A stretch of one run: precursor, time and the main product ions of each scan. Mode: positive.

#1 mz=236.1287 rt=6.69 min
(120.0819, 100), (121.0827, 13)
(103.0575, 10), (107.0513, 6)
(166.0887, 5), (173.0635, 5)
(131.0484, 4), (228.0841, 4)
(191.0789, 3), (192.0410, 3)
(149.9096, 3), (142.1228, 3)
(230.1559, 3), (176.0586, 3)

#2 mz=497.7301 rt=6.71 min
(116.0721, 100), (136.0754, 57)
(359.1199, 44), (244.0969, 35)
(233.1305, 33), (248.0911, 30)
(231.0575, 23), (120.0806, 22)
(245.0892, 20), (360.1224, 19)
(185.0595, 18), (391.1622, 17)
(229.1497, 16), (133.0853, 15)

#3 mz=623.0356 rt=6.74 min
(623.0295, 100), (540.0065, 97)
(477.9970, 47), (558.0181, 42)
(393.9725, 27), (475.9973, 24)
(456.0003, 20), (415.9844, 18)
(331.9503, 16), (413.9836, 16)
(541.0225, 12), (289.9446, 8)
(457.9820, 8), (351.9630, 8)

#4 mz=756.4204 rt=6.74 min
(176.0388, 100), (344.1836, 96)
(247.0761, 66), (490.1692, 53)
(244.1272, 35), (219.0803, 34)
(267.1367, 34), (264.1006, 34)
(357.1319, 33), (315.1378, 32)
(201.1222, 29), (200.1031, 28)
(229.1221, 28), (227.1023, 28)

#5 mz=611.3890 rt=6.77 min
(133.0860, 100), (177.1140, 67)
(191.1257, 42), (147.1029, 28)
(173.1140, 27), (134.0899, 26)
(221.1421, 25), (244.1307, 24)
(199.0952, 19), (186.1290, 19)
(205.1466, 16), (235.1598, 16)
(169.0964, 16), (109.0778, 15)

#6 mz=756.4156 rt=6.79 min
(344.1830, 100), (176.0388, 26)
(267.1375, 25), (247.0760, 24)
(490.1601, 22), (345.1859, 22)
(227.1037, 21), (229.1525, 19)
(133.0869, 16), (129.0999, 14)
(201.1275, 13), (219.0840, 13)
(200.1043, 12), (284.1586, 12)

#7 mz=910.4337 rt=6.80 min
(797.3611, 100), (798.3560, 69)
(649.3427, 37), (286.1774, 37)
(799.3707, 29), (383.2326, 27)
(405.2107, 26), (245.1118, 23)
(312.1841, 23), (215.1454, 22)
(211.1447, 20), (217.1283, 19)
(274.1245, 18), (384.1948, 18)

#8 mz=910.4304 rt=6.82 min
(797.4027, 100), (797.3050, 70)
(798.3906, 55), (244.1277, 47)
(405.2156, 46), (383.2713, 44)
(798.3387, 43), (649.3115, 42)
(229.1698, 40), (798.3016, 39)
(649.3544, 35), (650.2993, 25)
(384.1902, 24), (799.4377, 22)

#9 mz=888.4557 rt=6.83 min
(383.2396, 100), (383.2179, 97)
(229.1684, 77), (229.1384, 45)
(286.1910, 28), (384.2272, 27)
(359.1802, 26), (286.1473, 14)
(344.1566, 12), (506.2080, 12)
(344.1983, 11), (360.1504, 11)
(155.0935, 11), (230.1770, 10)

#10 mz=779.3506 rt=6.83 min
(779.3616, 100), (680.2592, 33)
(680.3389, 32), (680.3082, 30)
(244.1292, 22), (133.0831, 22)
(681.2772, 18), (177.1234, 18)
(681.3289, 17), (183.1534, 15)
(366.1356, 13), (245.1128, 13)
(200.1304, 12), (230.0981, 12)

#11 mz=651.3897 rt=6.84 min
(244.1287, 100), (309.1830, 33)
(133.0849, 16), (147.0755, 16)
(245.1345, 7), (177.1121, 6)
(191.1256, 5), (229.1570, 5)
(310.1815, 4), (129.0945, 4)
(227.1062, 4), (212.1280, 3)
(199.0860, 3), (221.1301, 3)

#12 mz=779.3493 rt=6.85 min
(779.3543, 100), (680.2858, 51)
(244.1289, 31), (681.2883, 14)
(200.1266, 14), (440.2636, 7)
(133.0881, 6), (551.2530, 6)
(229.1507, 6), (177.1136, 6)
(663.2864, 5), (366.1620, 5)
(326.1691, 5), (682.2842, 5)

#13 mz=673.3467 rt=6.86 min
(673.3523, 100), (545.2993, 24)
(133.0849, 17), (628.3372, 9)
(462.2353, 9), (177.1107, 8)
(546.2995, 7), (656.3268, 6)
(629.3347, 5), (191.1299, 5)
(402.2276, 4), (229.1519, 3)
(266.1146, 3), (120.0826, 2)

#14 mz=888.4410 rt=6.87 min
(383.2271, 100), (229.1540, 90)
(384.2265, 39), (359.1571, 31)
(286.1787, 24), (227.1029, 16)
(244.1244, 16), (155.0768, 14)
(245.1126, 13), (344.1772, 12)
(177.1083, 11), (230.1581, 11)
(133.0844, 9), (340.1574, 9)

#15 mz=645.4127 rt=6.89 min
(133.0833, 100), (177.1086, 74)
(173.1133, 32), (191.1253, 30)
(199.0920, 23), (147.1030, 20)
(625.3702, 18), (215.1290, 18)
(129.0944, 17), (403.2263, 17)
(465.2679, 16), (567.3315, 15)
(235.1525, 15), (213.1039, 15)

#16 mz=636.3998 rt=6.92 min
(133.0856, 100), (177.1121, 94)
(191.1273, 44), (261.1236, 39)
(129.0909, 36), (233.1288, 34)
(147.1037, 31), (199.0930, 28)
(221.1382, 24), (244.1284, 19)
(235.1530, 17), (229.1560, 17)
(131.0895, 16), (151.0862, 15)

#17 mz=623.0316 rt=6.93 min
(540.0068, 100), (623.0328, 96)
(477.9900, 41), (558.0177, 33)
(475.9949, 24), (393.9714, 23)
(455.9869, 21), (331.9527, 14)
(413.9775, 14), (415.9713, 13)
(541.0096, 13), (351.9613, 8)
(289.9427, 7), (133.0851, 6)

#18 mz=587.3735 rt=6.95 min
(133.0867, 100), (177.1102, 98)
(230.1109, 65), (221.1361, 30)
(337.2214, 27), (191.1246, 27)
(183.1488, 27), (131.0885, 26)
(147.1058, 23), (180.1108, 22)
(173.1119, 22), (289.1565, 20)
(101.0591, 19), (202.1149, 18)

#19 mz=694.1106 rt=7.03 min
(133.0842, 100), (177.1103, 77)
(229.1502, 21), (147.1005, 19)
(191.1301, 18), (245.1110, 18)
(129.0904, 15), (239.1424, 14)
(235.1599, 14), (180.1082, 13)
(205.1433, 12), (131.1042, 12)
(211.1414, 11), (215.1401, 11)

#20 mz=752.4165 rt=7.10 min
(231.0787, 100), (474.1634, 80)
(201.1217, 74), (133.0866, 64)
(177.1119, 58), (248.1067, 55)
(359.1368, 53), (244.0958, 40)
(229.1186, 36), (284.1588, 34)
(456.1488, 33), (200.1011, 31)
(244.1281, 30), (129.1019, 28)

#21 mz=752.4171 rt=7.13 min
(231.0811, 100), (474.1670, 80)
(244.0946, 60), (201.1246, 41)
(456.1608, 37), (229.1187, 35)
(359.1384, 34), (133.0871, 29)
(286.1384, 29), (587.2499, 28)
(457.1414, 27), (298.1039, 26)
(248.1083, 25), (177.1135, 25)

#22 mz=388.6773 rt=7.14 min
(203.1026, 100), (197.1275, 68)
(136.0751, 54), (225.1229, 15)
(159.0742, 14), (185.0913, 12)
(223.1432, 9), (383.1949, 9)
(119.0519, 8), (340.1460, 8)
(294.1444, 7), (348.1590, 6)
(305.1176, 5), (251.1413, 5)

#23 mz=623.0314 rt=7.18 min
(623.0322, 100), (540.0057, 87)
(477.9887, 33), (558.0154, 32)
(475.9940, 18), (393.9699, 16)
(455.9875, 16), (415.9739, 13)
(413.9776, 12), (541.0078, 10)
(351.9602, 8), (331.9546, 7)
(457.9803, 6), (289.9416, 5)

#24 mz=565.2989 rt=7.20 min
(193.0976, 100), (230.1130, 92)
(226.1185, 48), (221.0922, 36)
(468.2415, 26), (339.2051, 24)
(133.0881, 23), (446.2059, 22)
(177.1100, 15), (559.2852, 13)
(469.2540, 13), (231.1177, 12)
(213.0868, 9), (318.1394, 9)

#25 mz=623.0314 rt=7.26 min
(540.0060, 100), (623.0311, 97)
(477.9898, 37), (558.0175, 32)
(475.9928, 25), (393.9708, 21)
(455.9886, 20), (413.9777, 13)
(415.9724, 13), (331.9530, 11)
(541.0076, 11), (351.9607, 10)
(289.9438, 7), (457.9843, 7)

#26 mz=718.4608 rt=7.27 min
(133.0861, 100), (177.1116, 56)
(147.1027, 45), (229.1550, 34)
(245.1135, 30), (235.1527, 30)
(239.1463, 25), (129.0894, 24)
(173.1148, 21), (716.3484, 19)
(297.1900, 19), (244.1274, 19)
(211.1420, 18), (584.3230, 18)

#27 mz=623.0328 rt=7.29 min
(623.0310, 100), (540.0053, 94)
(558.0161, 37), (477.9889, 36)
(475.9934, 22), (393.9710, 22)
(455.9866, 18), (415.9715, 15)
(413.9757, 13), (541.0082, 12)
(331.9536, 10), (351.9585, 8)
(289.9420, 6), (457.9809, 6)

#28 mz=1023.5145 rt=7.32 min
(1023.5116, 100), (229.1564, 7)
(245.1133, 5), (384.2346, 4)
(296.2015, 4), (489.2013, 4)
(119.0200, 4), (244.1345, 4)
(828.4410, 4), (638.3167, 4)
(211.1423, 4), (583.3224, 4)
(1021.4815, 4), (537.3196, 3)

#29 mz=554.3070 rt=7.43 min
(245.1144, 100), (342.1828, 35)
(133.0852, 15), (154.1219, 15)
(455.2642, 14), (263.1372, 12)
(360.1956, 12), (472.2931, 9)
(295.1649, 8), (181.0956, 8)
(182.1164, 8), (253.1891, 8)
(456.2651, 7), (281.1769, 7)

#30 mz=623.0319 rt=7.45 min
(623.0305, 100), (540.0044, 96)
(477.9888, 37), (558.0164, 32)
(475.9940, 23), (393.9698, 23)
(455.9846, 19), (415.9717, 17)
(413.9767, 15), (541.0084, 12)
(331.9527, 12), (351.9595, 8)
(289.9432, 7), (395.9697, 6)

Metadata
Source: Cutibacterium acnes
Acquired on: maXis
Preparation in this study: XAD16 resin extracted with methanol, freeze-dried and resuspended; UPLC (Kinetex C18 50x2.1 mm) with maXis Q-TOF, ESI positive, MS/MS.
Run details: treatment: monoculture; strain: KPA171202; material: culture XAD16 extract; method: C18 reversed phase, maXis Q-TOF, ESI positive; extract: methanol-water (4:1); setting: anaerobic; medium: BHI with XAD16
Dataset: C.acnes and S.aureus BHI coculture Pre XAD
